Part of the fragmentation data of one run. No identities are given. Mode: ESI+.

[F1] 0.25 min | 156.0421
intense (> 30 %):
72.9374 / 113.9638 / 115.9641 / 156.0422
moderate (5–30 %):
74.0967 / 74.9378 / 90.9477 / 130.0631 / 131.9742 / 133.9747

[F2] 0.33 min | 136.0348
intense (> 30 %):
113.0188 / 122.0192
moderate (5–30 %):
88.0758 / 97.0077 / 99.0032 / 136.0349
faint (≤ 5 %):
78.9974 / 80.9926 / 84.9601 / 104.0088

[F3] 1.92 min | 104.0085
intense (> 30 %):
97.0076
moderate (5–30 %):
60.9869 / 78.9972 / 84.9598 / 99.0032
faint (≤ 5 %):
56.9653 / 58.0656 / 60.9898 / 95.0493

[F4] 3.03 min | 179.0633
intense (> 30 %):
179.0634
moderate (5–30 %):
56.9653 / 78.9428 / 119.0487 / 137.9659 / 155.9738 / 164.0394

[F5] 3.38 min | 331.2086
intense (> 30 %):
331.2091
moderate (5–30 %):
60.0449 / 64.9777 / 92.9746 / 200.9212 / 222.8320

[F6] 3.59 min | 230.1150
intense (> 30 %):
230.1150
moderate (5–30 %):
84.9599 / 206.9280 / 224.9389
faint (≤ 5 %):
56.0076

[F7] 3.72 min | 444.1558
intense (> 30 %):
444.1559
moderate (5–30 %):
301.1190 / 314.0922
faint (≤ 5 %):
74.9166 / 91.8666 / 94.9640 / 137.9734 / 315.0982 / 370.0833 / 426.1447

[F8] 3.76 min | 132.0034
intense (> 30 %):
72.9373 / 90.9476 / 99.0033 / 113.9637 / 122.0192
moderate (5–30 %):
71.9297 / 88.0044 / 97.0078 / 105.0698 / 108.9583

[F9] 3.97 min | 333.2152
intense (> 30 %):
333.2146
moderate (5–30 %):
273.8163
faint (≤ 5 %):
217.8571

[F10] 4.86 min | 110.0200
intense (> 30 %):
87.0041
moderate (5–30 %):
77.9989 / 96.0093
faint (≤ 5 %):
67.0545 / 72.9373 / 79.0543 / 81.0700 / 90.9477 / 93.0702 / 105.0034

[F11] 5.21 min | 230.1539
intense (> 30 %):
148.0756 / 196.0932 / 230.1571
moderate (5–30 %):
83.0857 / 149.0792 / 178.9337 / 187.0876 / 204.7901 / 206.9291 / 216.0942

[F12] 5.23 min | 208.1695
intense (> 30 %):
84.9598 / 208.1694
moderate (5–30 %):
72.0447 / 123.8860 / 125.9862 / 136.0459 / 143.9967 / 149.0601
faint (≤ 5 %):
73.0054 / 132.1625

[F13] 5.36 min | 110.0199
intense (> 30 %):
87.0041
moderate (5–30 %):
77.9990 / 96.0093
faint (≤ 5 %):
67.0547 / 67.9352 / 72.9372 / 81.0700 / 86.0063 / 88.0043 / 90.9474

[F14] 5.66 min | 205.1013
intense (> 30 %):
113.9636 / 131.9740 / 205.1008
moderate (5–30 %):
72.9375 / 84.9600 / 91.8661 / 118.1080 / 152.8052

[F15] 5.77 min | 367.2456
intense (> 30 %):
367.2460
moderate (5–30 %):
119.8530 / 126.1410 / 139.0137 / 184.0926

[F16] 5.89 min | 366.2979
intense (> 30 %):
366.2977
faint (≤ 5 %):
63.1931 / 64.5335 / 90.9770 / 116.2296 / 117.7279 / 129.6478 / 169.1523

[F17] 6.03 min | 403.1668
intense (> 30 %):
385.1567 / 403.1695
moderate (5–30 %):
133.0412 / 269.8297 / 273.9688 / 373.8583

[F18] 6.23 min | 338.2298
intense (> 30 %):
338.2302
moderate (5–30 %):
116.0704
faint (≤ 5 %):
71.0181 / 138.0525

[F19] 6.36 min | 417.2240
intense (> 30 %):
417.2242
moderate (5–30 %):
54.9051 / 83.8837 / 159.0721 / 253.1409 / 342.3847 / 361.0048

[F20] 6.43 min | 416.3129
intense (> 30 %):
416.3133
moderate (5–30 %):
341.9820 / 393.8719 / 399.4003
faint (≤ 5 %):
53.0443 / 119.0438

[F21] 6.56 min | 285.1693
intense (> 30 %):
171.0138
moderate (5–30 %):
153.0034 / 155.0195 / 221.1019 / 237.0979
faint (≤ 5 %):
137.0082 / 172.0132

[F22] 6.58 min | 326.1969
intense (> 30 %):
171.0138 / 237.0971 / 303.1806
moderate (5–30 %):
153.0034 / 155.0188 / 172.0137 / 219.0863 / 221.1024 / 285.1700
faint (≤ 5 %):
304.1810

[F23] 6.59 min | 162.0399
intense (> 30 %):
105.0336 / 153.0031 / 155.0189
moderate (5–30 %):
63.9210 / 91.8668 / 111.9681 / 116.9660 / 121.0157 / 137.0092 / 157.0124

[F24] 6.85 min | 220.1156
intense (> 30 %):
220.1150
moderate (5–30 %):
90.9763 / 149.0292 / 177.1036 / 203.8895 / 217.0114
faint (≤ 5 %):
60.0219

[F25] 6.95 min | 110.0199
intense (> 30 %):
87.0040
moderate (5–30 %):
67.0545 / 77.9989 / 88.0042 / 96.0092
faint (≤ 5 %):
72.9374 / 79.0542 / 81.0701 / 90.9477 / 97.0093

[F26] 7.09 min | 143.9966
intense (> 30 %):
79.0180 / 84.9597 / 88.0232 / 121.9661 / 122.0192
moderate (5–30 %):
56.9652 / 62.9294 / 70.0129 / 120.9650
faint (≤ 5 %):
102.9700

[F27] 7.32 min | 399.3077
intense (> 30 %):
399.3080
moderate (5–30 %):
64.9778 / 194.9363 / 262.9224
faint (≤ 5 %):
77.9335 / 173.1931 / 236.0755 / 237.1390 / 255.7559 / 280.1547

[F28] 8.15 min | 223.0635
intense (> 30 %):
70.5324 / 79.1507 / 91.8669 / 93.4100 / 144.6803 / 169.1629 / 184.0721

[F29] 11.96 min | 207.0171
intense (> 30 %):
115.9640
moderate (5–30 %):
133.9745 / 165.9908 / 184.0013
faint (≤ 5 %):
84.9597 / 113.9635 / 116.9723 / 148.0866 / 156.9907 / 165.1134

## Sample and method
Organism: Marinobacter
Mass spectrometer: Q Exactive
Preparation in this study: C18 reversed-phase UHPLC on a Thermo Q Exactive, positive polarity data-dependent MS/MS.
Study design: Small molecules were examined in the inhibitory zone of Marinobacter cultures. Cultures appear to be grown with and without 3 mM iron, with A and B series replicates, and compared by LC-MS/MS.
Project: Bacterial inhibitory zone exp 20190118
Accession: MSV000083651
